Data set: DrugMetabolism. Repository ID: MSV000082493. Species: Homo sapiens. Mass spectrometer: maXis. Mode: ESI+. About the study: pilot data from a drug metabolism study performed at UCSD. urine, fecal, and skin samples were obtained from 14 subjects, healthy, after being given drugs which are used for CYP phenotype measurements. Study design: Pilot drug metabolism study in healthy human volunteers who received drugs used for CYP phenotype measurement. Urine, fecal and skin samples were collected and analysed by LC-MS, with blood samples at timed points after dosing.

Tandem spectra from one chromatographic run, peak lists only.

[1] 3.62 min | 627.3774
MAIN PEAKS, 10-100%: 83.021 / 133.077 / 200.901 / 203.184 / 257.116 / 325.115 / 334.949 / 354.962 / 361.280 / 394.881 / 407.120 / 415.319 / 454.120 / 490.923 / 510.752 / 528.792 / 533.094 / 540.093 / 584.071 / 601.976 / 623.037 / 624.034 / 625.043
OTHER PEAKS, 0-10%: 150.063 / 236.953 / 294.141 / 311.247 / 326.135 / 347.004 / 397.310 / 405.049 / 411.122 / 459.992 / 465.895 / 537.986 / 567.205

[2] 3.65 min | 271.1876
MAIN PEAKS, 10-100%: 271.187
OTHER PEAKS, 0-10%: 82.942 / 83.020 / 146.058 / 149.095 / 252.208 / 256.273

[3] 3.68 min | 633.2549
MAIN PEAKS, 10-100%: 205.094 / 299.139 / 429.170 / 633.258
OTHER PEAKS, 0-10%: 163.089 / 189.071 / 227.117 / 229.081 / 241.133 / 253.095 / 283.143 / 286.127 / 300.132 / 300.165 / 302.116 / 309.124 / 327.131 / 333.143 / 350.986 / 368.871 / 369.140 / 383.150 / 411.170 / 427.151 / 430.173 / 431.178 / 454.162 / 477.046 / 489.217 / 491.031 / 495.014 / 515.219 / 515.274 / 516.231 / 524.214 / 567.015

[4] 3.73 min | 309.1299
MAIN PEAKS, 10-100%: 309.131
OTHER PEAKS, 0-10%: 175.038 / 182.018 / 240.957 / 246.897 / 307.079 / 307.175

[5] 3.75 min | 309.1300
MAIN PEAKS, 10-100%: 80.947 / 147.117 / 265.082 / 309.131
OTHER PEAKS, 0-10%: 263.105 / 307.192

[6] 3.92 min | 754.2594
MAIN PEAKS, 10-100%: 286.128 / 299.138 / 300.144 / 450.118 / 468.121 / 584.264 / 585.265
OTHER PEAKS, 0-10%: 122.057 / 212.107 / 241.120 / 242.139 / 269.102 / 297.114 / 301.144 / 304.002 / 329.086 / 330.785 / 372.947 / 438.129 / 440.119 / 451.114 / 457.127 / 459.045 / 504.995 / 508.219 / 511.233 / 583.286 / 586.265 / 613.123 / 616.264 / 623.139 / 666.912 / 674.865 / 716.400 / 736.240 / 737.257

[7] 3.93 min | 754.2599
MAIN PEAKS, 10-100%: 299.141 / 450.118 / 468.122 / 584.263 / 585.273 / 586.269 / 737.245
OTHER PEAKS, 0-10%: 211.085 / 262.026 / 286.133 / 300.140 / 301.136 / 318.098 / 321.237 / 327.154 / 329.093 / 398.943 / 438.099 / 439.119 / 451.130 / 469.131 / 470.123 / 538.845 / 540.007 / 571.792 / 574.599 / 587.278 / 615.791 / 666.799 / 691.726 / 692.020 / 694.855 / 704.947 / 713.254 / 714.046 / 736.231

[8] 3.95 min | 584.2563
MAIN PEAKS, 10-100%: 149.130 / 172.943 / 223.160 / 240.125 / 251.163 / 270.105 / 285.123 / 287.929 / 297.126 / 302.880 / 326.903 / 346.137 / 348.157 / 401.835 / 401.872 / 423.217 / 433.765 / 440.852 / 462.904 / 475.015 / 500.046 / 502.042 / 507.225 / 510.228 / 523.012 / 523.242 / 526.984 / 539.080 / 539.242 / 546.123 / 548.956 / 566.232 / 566.357 / 567.238 / 582.219

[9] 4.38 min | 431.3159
MAIN PEAKS, 10-100%: 135.114 / 163.146 / 177.130 / 269.194 / 367.292 / 377.291 / 393.203 / 395.300 / 396.298 / 413.304 / 431.320
OTHER PEAKS, 0-10%: 82.943 / 131.082 / 137.061 / 142.984 / 144.084 / 147.112 / 149.094 / 149.135 / 159.113 / 183.113 / 199.141 / 261.231 / 280.236 / 283.160 / 297.226 / 315.901 / 318.199 / 329.202 / 335.293 / 368.889 / 371.250 / 372.188 / 372.870 / 397.307 / 429.259

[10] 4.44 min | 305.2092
MAIN PEAKS, 10-100%: 305.207
OTHER PEAKS, 0-10%: 99.932 / 121.100 / 173.134 / 184.899 / 204.896 / 258.922 / 266.182

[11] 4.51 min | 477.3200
MAIN PEAKS, 10-100%: 140.153 / 267.067 / 277.211 / 340.785 / 406.173 / 461.197 / 477.315
OTHER PEAKS, 0-10%: 80.941 / 139.082 / 151.045 / 195.117 / 205.021 / 208.214 / 215.182 / 227.179 / 266.216 / 280.896 / 293.217 / 308.191 / 327.265 / 351.168 / 373.196 / 399.404 / 407.310 / 410.863 / 417.290 / 429.338 / 440.145 / 440.323 / 455.205 / 458.812 / 475.298 / 475.726

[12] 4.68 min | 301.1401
MAIN PEAKS, 10-100%: 83.083 / 95.084 / 107.964 / 115.074 / 135.091 / 149.120 / 153.127 / 163.149 / 167.139 / 168.214 / 171.137 / 173.008 / 184.887 / 239.965 / 265.235 / 265.252 / 268.932 / 270.307 / 270.897 / 278.155 / 299.158 / 299.181

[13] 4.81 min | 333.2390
MAIN PEAKS, 10-100%: 333.238
OTHER PEAKS, 0-10%: 135.083 / 145.105 / 147.118 / 255.108 / 272.876

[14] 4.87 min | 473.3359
MAIN PEAKS, 10-100%: 107.963 / 147.081 / 159.117 / 162.906 / 183.917 / 185.142 / 221.160 / 228.068 / 229.192 / 266.963 / 269.251 / 277.171 / 309.782 / 323.079 / 333.142 / 341.245 / 357.977 / 381.115 / 389.268 / 407.845 / 435.243 / 453.293 / 457.338 / 470.947 / 471.301

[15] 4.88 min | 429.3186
MAIN PEAKS, 10-100%: 129.057 / 429.322
OTHER PEAKS, 0-10%: 90.976 / 149.131 / 158.961 / 177.013 / 185.047 / 201.166 / 209.121 / 245.227 / 267.068 / 279.237 / 280.003 / 283.210 / 289.030 / 295.170 / 304.792 / 315.210 / 332.788 / 347.260 / 351.291 / 354.387 / 358.267 / 371.339 / 384.774 / 391.300 / 409.283 / 410.366 / 421.262 / 427.263 / 427.305

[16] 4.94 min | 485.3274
MAIN PEAKS, 10-100%: 449.365 / 467.374 / 483.304 / 485.327
OTHER PEAKS, 0-10%: 83.086 / 99.083 / 141.127 / 173.121 / 173.135 / 195.171 / 238.182 / 245.230 / 277.212 / 279.233 / 287.236 / 291.230 / 299.260 / 300.256 / 302.814 / 309.232 / 337.242 / 344.228 / 403.359 / 413.347 / 419.345 / 429.328 / 430.334 / 431.357 / 447.350 / 450.363 / 465.240 / 465.358 / 468.381 / 482.352 / 483.228 / 483.358

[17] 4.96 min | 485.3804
MAIN PEAKS, 10-100%: 131.085 / 151.112 / 181.157 / 195.122 / 216.932 / 229.195 / 262.846 / 269.214 / 276.247 / 277.215 / 281.245 / 289.224 / 291.231 / 299.258 / 305.248 / 334.257 / 340.974 / 349.246 / 360.300 / 371.334 / 373.235 / 387.308 / 403.352 / 404.928 / 405.314 / 421.368 / 430.351 / 431.349 / 439.834 / 441.167 / 447.343 / 450.359 / 465.346 / 467.367 / 470.333 / 483.315

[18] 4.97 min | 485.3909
MAIN PEAKS, 10-100%: 95.084 / 113.086 / 124.087 / 159.114 / 167.040 / 173.131 / 181.126 / 216.887 / 218.122 / 226.086 / 275.212 / 277.249 / 279.222 / 301.072 / 309.274 / 319.210 / 319.236 / 319.267 / 344.300 / 352.279 / 365.279 / 377.262 / 390.340 / 396.356 / 403.352 / 413.393 / 423.343 / 424.197 / 429.350 / 431.356 / 445.264 / 449.361 / 450.378 / 465.351 / 469.349 / 471.333

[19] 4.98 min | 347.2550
MAIN PEAKS, 10-100%: 81.069 / 143.976 / 231.061 / 345.324 / 347.258
OTHER PEAKS, 0-10%: 77.000 / 144.027 / 165.066 / 199.133 / 236.905 / 249.186 / 256.266 / 269.145

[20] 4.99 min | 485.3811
MAIN PEAKS, 10-100%: 98.103 / 113.096 / 133.106 / 136.121 / 137.092 / 139.109 / 171.141 / 201.161 / 229.190 / 233.232 / 245.227 / 255.160 / 264.238 / 279.231 / 291.228 / 292.233 / 304.234 / 307.265 / 314.080 / 319.268 / 323.242 / 371.328 / 405.344 / 413.346 / 429.342 / 429.375 / 431.354 / 432.352 / 432.369 / 433.352 / 447.213 / 449.370 / 452.312 / 467.381 / 468.358 / 483.344

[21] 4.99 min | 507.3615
MAIN PEAKS, 10-100%: 337.232 / 339.250 / 505.351 / 507.365
OTHER PEAKS, 0-10%: 177.046 / 179.143 / 219.748 / 223.160 / 233.080 / 253.145 / 254.778 / 270.110 / 280.242 / 303.112 / 319.266 / 331.185 / 343.124 / 344.261 / 347.241 / 350.249 / 359.256 / 361.296 / 362.240 / 385.273 / 399.215 / 409.014 / 453.340 / 455.345 / 456.170 / 476.370 / 482.105 / 487.342 / 489.353 / 491.377 / 504.332 / 505.226

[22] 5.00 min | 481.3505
MAIN PEAKS, 10-100%: 279.234 / 291.229 / 305.248 / 307.266 / 319.263 / 339.247 / 479.330 / 481.349
OTHER PEAKS, 0-10%: 99.082 / 161.133 / 167.099 / 173.134 / 175.152 / 181.125 / 195.131 / 230.973 / 233.227 / 242.000 / 281.245 / 320.235 / 346.282 / 347.185 / 382.312 / 391.354 / 405.341 / 413.243 / 423.305 / 423.348 / 424.352 / 430.325 / 438.790 / 450.246 / 463.346 / 465.362 / 467.376 / 475.169

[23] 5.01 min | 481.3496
MAIN PEAKS, 10-100%: 321.241 / 339.246 / 340.248 / 479.334 / 481.349
OTHER PEAKS, 0-10%: 119.084 / 135.001 / 209.163 / 242.852 / 250.186 / 261.216 / 277.218 / 279.187 / 287.131 / 304.851 / 317.194 / 337.242 / 344.265 / 345.103 / 347.218 / 349.287 / 357.837 / 387.210 / 389.329 / 400.303 / 405.329 / 414.358 / 418.763 / 421.229 / 429.328 / 445.359 / 446.330 / 449.369 / 466.366 / 467.359 / 479.666

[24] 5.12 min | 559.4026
MAIN PEAKS, 10-100%: 118.084 / 135.116 / 151.111 / 171.012 / 216.103 / 245.914 / 247.865 / 251.217 / 303.230 / 309.159 / 321.220 / 337.222 / 357.231 / 365.175 / 369.198 / 388.314 / 396.205 / 438.682 / 441.301 / 471.239 / 478.229 / 479.258 / 485.246 / 487.417 / 492.297 / 502.426 / 514.380 / 523.297 / 524.289 / 524.350 / 525.289 / 529.055 / 539.435 / 556.366 / 557.268 / 557.382

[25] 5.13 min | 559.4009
MAIN PEAKS, 10-100%: 542.304 / 557.380 / 559.395
OTHER PEAKS, 0-10%: 129.056 / 135.116 / 140.066 / 183.048 / 185.098 / 197.135 / 228.032 / 262.017 / 276.078 / 303.951 / 305.249 / 314.256 / 321.240 / 331.098 / 334.119 / 375.216 / 386.182 / 403.024 / 423.172 / 432.245 / 469.992 / 473.326 / 475.231 / 475.327 / 516.278 / 521.265 / 521.308 / 521.410 / 523.362 / 530.732 / 536.317 / 556.395 / 557.243

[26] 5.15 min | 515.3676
MAIN PEAKS, 10-100%: 513.351 / 515.370
OTHER PEAKS, 0-10%: 98.067 / 139.147 / 149.091 / 151.116 / 171.032 / 183.116 / 189.164 / 197.076 / 207.140 / 223.171 / 243.213 / 247.240 / 266.203 / 267.258 / 282.907 / 283.287 / 291.129 / 319.256 / 320.189 / 320.268 / 329.248 / 334.255 / 335.713 / 358.278 / 368.276 / 373.220 / 373.310 / 415.184 / 431.288 / 481.400 / 484.239 / 498.362 / 512.465 / 512.498

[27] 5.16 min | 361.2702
MAIN PEAKS, 10-100%: 330.753 / 359.376 / 361.274
OTHER PEAKS, 0-10%: 195.114 / 235.145 / 275.801 / 359.227

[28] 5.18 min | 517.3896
MAIN PEAKS, 10-100%: 107.082 / 184.892 / 239.156 / 244.212 / 249.187 / 251.202 / 269.191 / 274.218 / 277.228 / 282.199 / 287.174 / 289.217 / 291.239 / 358.275 / 371.924 / 375.329 / 383.319 / 385.295 / 387.293 / 387.324 / 389.277 / 389.354 / 405.300 / 454.841 / 463.356 / 465.371 / 471.821 / 477.294 / 479.319 / 481.376 / 499.389 / 500.380 / 500.415 / 501.389 / 514.363 / 515.367

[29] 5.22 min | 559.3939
MAIN PEAKS, 10-100%: 557.383 / 559.399
OTHER PEAKS, 0-10%: 139.145 / 165.123 / 172.015 / 173.127 / 176.154 / 184.990 / 200.999 / 203.136 / 217.035 / 245.229 / 255.208 / 259.129 / 280.224 / 292.219 / 335.251 / 337.236 / 339.254 / 405.373 / 409.227 / 421.396 / 437.196 / 456.089 / 459.184 / 461.343 / 477.243 / 498.270 / 512.283 / 515.219 / 521.394 / 523.290 / 526.214 / 538.285 / 556.326 / 556.859

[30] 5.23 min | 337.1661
MAIN PEAKS, 10-100%: 123.117 / 138.986 / 153.016 / 153.991 / 163.002 / 165.017 / 167.040 / 170.980 / 171.033 / 174.986 / 176.986 / 185.011 / 189.006 / 199.003 / 199.029 / 204.980 / 205.058 / 211.020 / 213.045 / 217.045 / 221.028 / 221.065 / 223.031 / 225.041 / 227.038 / 229.042 / 235.101 / 236.095 / 239.054 / 241.057 / 242.847 / 243.054 / 265.074 / 295.121 / 335.149 / 337.166

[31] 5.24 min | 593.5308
MAIN PEAKS, 10-100%: 279.230 / 575.523 / 591.380 / 593.530
OTHER PEAKS, 0-10%: 125.082 / 132.103 / 141.121 / 145.059 / 185.010 / 187.005 / 195.116 / 198.993 / 223.172 / 227.029 / 235.132 / 267.031 / 273.183 / 283.258 / 325.206 / 331.281 / 352.323 / 353.029 / 361.236 / 405.346 / 512.351 / 515.433 / 537.280 / 555.358 / 557.379 / 573.042 / 573.440 / 575.459 / 575.722 / 576.536 / 590.440 / 591.486

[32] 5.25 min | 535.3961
MAIN PEAKS, 10-100%: 339.250 / 501.396 / 533.379 / 535.396
OTHER PEAKS, 0-10%: 81.070 / 83.081 / 95.083 / 153.072 / 179.176 / 191.183 / 203.141 / 219.134 / 220.103 / 245.186 / 247.173 / 247.231 / 274.058 / 293.213 / 294.256 / 296.197 / 308.904 / 313.288 / 340.259 / 341.269 / 407.314 / 410.176 / 423.317 / 468.992 / 499.387 / 502.391 / 515.309 / 519.406 / 521.345 / 521.370 / 532.380 / 533.323

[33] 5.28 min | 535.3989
MAIN PEAKS, 10-100%: 135.077 / 161.096 / 249.183 / 339.249 / 391.319 / 417.347 / 501.391 / 503.408 / 519.408 / 533.374 / 535.395
OTHER PEAKS, 0-10%: 83.084 / 151.149 / 157.094 / 158.121 / 173.133 / 175.143 / 180.144 / 235.094 / 237.120 / 295.239 / 298.265 / 307.237 / 340.249 / 343.268 / 352.261 / 369.011 / 373.287 / 379.280 / 385.318 / 403.350 / 449.328 / 517.382 / 521.429 / 522.425 / 533.311

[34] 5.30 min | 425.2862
MAIN PEAKS, 10-100%: 85.029 / 121.100 / 162.018 / 163.149 / 263.203 / 289.249 / 303.241 / 323.196 / 377.350 / 387.319 / 406.373 / 423.335 / 425.288
OTHER PEAKS, 0-10%: 111.113 / 151.114 / 177.165 / 192.919 / 196.127 / 237.070 / 238.215 / 242.844 / 263.237 / 295.156 / 311.305 / 326.828 / 365.308 / 369.314 / 383.252 / 405.344 / 406.329 / 411.325 / 422.329 / 423.240

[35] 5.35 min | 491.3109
MAIN PEAKS, 10-100%: 81.067 / 83.084 / 95.084 / 99.043 / 191.178 / 211.148 / 227.169 / 237.144 / 249.221 / 268.138 / 274.182 / 284.250 / 363.250 / 371.265 / 415.357 / 459.387 / 475.377 / 489.304 / 489.358
OTHER PEAKS, 0-10%: 135.116 / 137.095 / 141.957 / 201.129 / 216.052 / 223.171 / 237.171 / 252.097 / 253.197 / 270.164 / 279.227 / 303.271 / 324.208 / 355.341 / 362.218 / 395.209 / 455.344

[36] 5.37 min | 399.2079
MAIN PEAKS, 10-100%: 98.961 / 178.959 / 182.058 / 233.191 / 248.000 / 252.875 / 300.808 / 307.120 / 340.719 / 351.832 / 363.166 / 377.277 / 384.338 / 392.920 / 395.669 / 397.318 / 397.345 / 397.669

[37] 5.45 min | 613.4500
MAIN PEAKS, 10-100%: 613.443
OTHER PEAKS, 0-10%: 115.073 / 164.112 / 165.126 / 184.894 / 213.103 / 269.246 / 272.087 / 279.234 / 296.236 / 299.036 / 299.265 / 300.248 / 313.160 / 315.256 / 331.183 / 332.195 / 333.221 / 335.208 / 344.080 / 427.137 / 433.339 / 447.351 / 471.343 / 472.310 / 472.347 / 474.373 / 517.241 / 541.393 / 548.487 / 571.480 / 593.497 / 610.345 / 610.391 / 611.279 / 611.438

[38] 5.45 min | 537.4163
MAIN PEAKS, 10-100%: 107.084 / 111.083 / 111.840 / 123.115 / 137.128 / 141.167 / 155.106 / 175.151 / 177.156 / 195.095 / 196.976 / 211.141 / 223.167 / 225.181 / 235.095 / 245.157 / 245.227 / 255.159 / 265.262 / 266.256 / 281.102 / 281.250 / 299.259 / 331.932 / 348.655 / 374.298 / 375.291 / 457.432 / 483.362 / 501.387 / 505.419 / 515.927 / 521.430 / 535.338 / 535.395 / 537.417

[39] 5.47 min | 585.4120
MAIN PEAKS, 10-100%: 361.232 / 362.241 / 585.413
OTHER PEAKS, 0-10%: 80.946 / 81.069 / 114.064 / 123.040 / 140.066 / 163.107 / 198.928 / 241.085 / 251.116 / 283.208 / 299.138 / 300.142 / 303.050 / 305.159 / 305.245 / 328.147 / 335.229 / 339.249 / 353.195 / 353.321 / 361.124 / 361.308 / 363.243 / 402.260 / 505.268 / 512.039 / 541.418 / 546.147 / 547.438 / 548.435 / 583.262 / 583.393 / 583.442

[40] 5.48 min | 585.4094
MAIN PEAKS, 10-100%: 299.133 / 361.232 / 362.233 / 583.396 / 585.410
OTHER PEAKS, 0-10%: 140.065 / 159.051 / 198.144 / 208.103 / 221.226 / 275.198 / 279.190 / 293.208 / 297.117 / 305.163 / 305.245 / 310.203 / 313.148 / 317.209 / 319.183 / 339.245 / 344.227 / 351.114 / 359.106 / 359.215 / 363.694 / 397.360 / 399.316 / 449.348 / 470.366 / 479.410 / 488.200 / 505.286 / 565.372 / 571.420 / 583.255
